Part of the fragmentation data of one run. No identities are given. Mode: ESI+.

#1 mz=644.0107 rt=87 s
-----
pk 163.0025 12
pk 172.8575 19
pk 257.9931 17
pk 265.8919 17
pk 304.9638 9
pk 323.9878 16
pk 336.1787 14
pk 339.2271 10
pk 388.0343 9
pk 426.1075 11
pk 442.9114 9
pk 453.0885 12
pk 461.2593 17
pk 468.9963 10
pk 541.0594 9
pk 550.2491 11
pk 551.0770 10
pk 551.9835 12
pk 552.1447 12
pk 570.1169 14
pk 589.5835 17
pk 644.0142 100
-----

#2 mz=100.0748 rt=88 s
-----
pk 74.9742 10
pk 79.0141 10
pk 88.0243 46
pk 93.9565 15
pk 97.0092 13
pk 100.0752 100
-----

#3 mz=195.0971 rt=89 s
-----
pk 109.9561 24
pk 118.9995 27
pk 121.0185 25
pk 131.9516 25
pk 135.0430 100
pk 135.9436 15
pk 137.0490 30
pk 137.0962 38
pk 138.0634 94
pk 139.0375 15
pk 153.9510 15
pk 154.9689 26
pk 159.9458 35
pk 160.0430 32
pk 177.0060 35
pk 177.1276 35
-----

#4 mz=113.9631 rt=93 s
-----
pk 113.0608 5
pk 113.9643 100
pk 114.0673 39
pk 114.0919 43
-----

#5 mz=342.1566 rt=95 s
-----
pk 79.0585 9
pk 80.9465 8
pk 83.0571 15
pk 110.0705 36
pk 115.0532 9
pk 120.0825 10
pk 146.0620 10
pk 159.0904 10
pk 171.0617 9
pk 173.0243 12
pk 188.0676 16
pk 213.0603 9
pk 228.1451 9
pk 231.0170 9
pk 273.0255 8
pk 287.9751 8
pk 296.1542 8
pk 313.1912 8
pk 319.0536 9
pk 324.1341 17
pk 325.1461 8
pk 342.1585 100
-----

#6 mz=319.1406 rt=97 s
-----
pk 86.0939 15
pk 92.0560 13
pk 117.0604 24
pk 120.0809 15
pk 132.0784 42
pk 137.0628 14
pk 146.0596 13
pk 156.9661 14
pk 159.0927 100
pk 160.0796 38
pk 170.0616 38
pk 182.0399 14
pk 205.0056 13
pk 207.0241 17
pk 209.0105 17
pk 231.9904 15
pk 258.2601 14
pk 291.1030 13
pk 302.1093 85
pk 303.0985 23
pk 303.1353 15
pk 319.1449 51
-----

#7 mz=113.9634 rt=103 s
-----
pk 85.0651 25
pk 91.0563 18
pk 98.0622 26
pk 99.0050 30
pk 113.9651 100
-----

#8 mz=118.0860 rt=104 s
-----
pk 76.9253 3
pk 118.0855 100
-----

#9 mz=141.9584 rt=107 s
-----
pk 83.0219 21
pk 84.0475 22
pk 84.9578 27
pk 95.0389 7
pk 95.0840 15
pk 97.9702 100
pk 97.9925 16
pk 113.9636 64
pk 115.0524 39
pk 115.0925 18
pk 116.0475 17
pk 117.9457 19
pk 118.9428 19
pk 121.8611 17
pk 124.0400 19
pk 125.1444 21
pk 128.9400 22
pk 128.9727 18
pk 130.9651 18
pk 131.9767 62
pk 132.0446 18
pk 141.9550 19
-----

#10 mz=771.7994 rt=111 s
-----
pk 130.0630 27
pk 150.0596 16
pk 159.0924 27
pk 166.0542 15
pk 175.0266 15
pk 176.0843 16
pk 205.0758 15
pk 217.0798 20
pk 235.0816 15
pk 260.0076 17
pk 302.0979 15
pk 360.6588 25
pk 383.1559 16
pk 389.0957 15
pk 451.1695 15
pk 473.5180 18
pk 494.9645 15
pk 551.6617 21
pk 563.9174 21
pk 616.5897 23
pk 639.0964 16
pk 771.7988 100
-----

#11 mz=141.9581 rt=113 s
-----
pk 83.0266 29
pk 84.9609 37
pk 90.9446 40
pk 95.0831 25
pk 96.0464 45
pk 96.9789 55
pk 97.9698 63
pk 112.9693 31
pk 113.9651 100
pk 115.0533 97
pk 117.0714 33
pk 125.9895 20
pk 128.0645 29
pk 131.9666 43
-----

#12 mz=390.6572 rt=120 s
-----
pk 84.0813 43
pk 93.0438 23
pk 98.9819 20
pk 110.0707 64
pk 125.1091 18
pk 156.0729 21
pk 178.0643 30
pk 185.1338 44
pk 186.9929 20
pk 188.0742 18
pk 195.0758 18
pk 207.1037 55
pk 208.1113 28
pk 220.0245 21
pk 227.0184 18
pk 332.9579 19
pk 338.0868 23
pk 358.2051 21
pk 368.7725 22
pk 370.0620 21
pk 389.1319 35
pk 390.6521 100
-----

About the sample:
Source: Homo sapiens
Instrument: maXis 4G
Preparation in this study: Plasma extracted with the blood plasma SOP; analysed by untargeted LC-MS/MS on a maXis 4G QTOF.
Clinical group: healthy
Material: blood plasma
Study: Nobel twin study blood plasma
Repository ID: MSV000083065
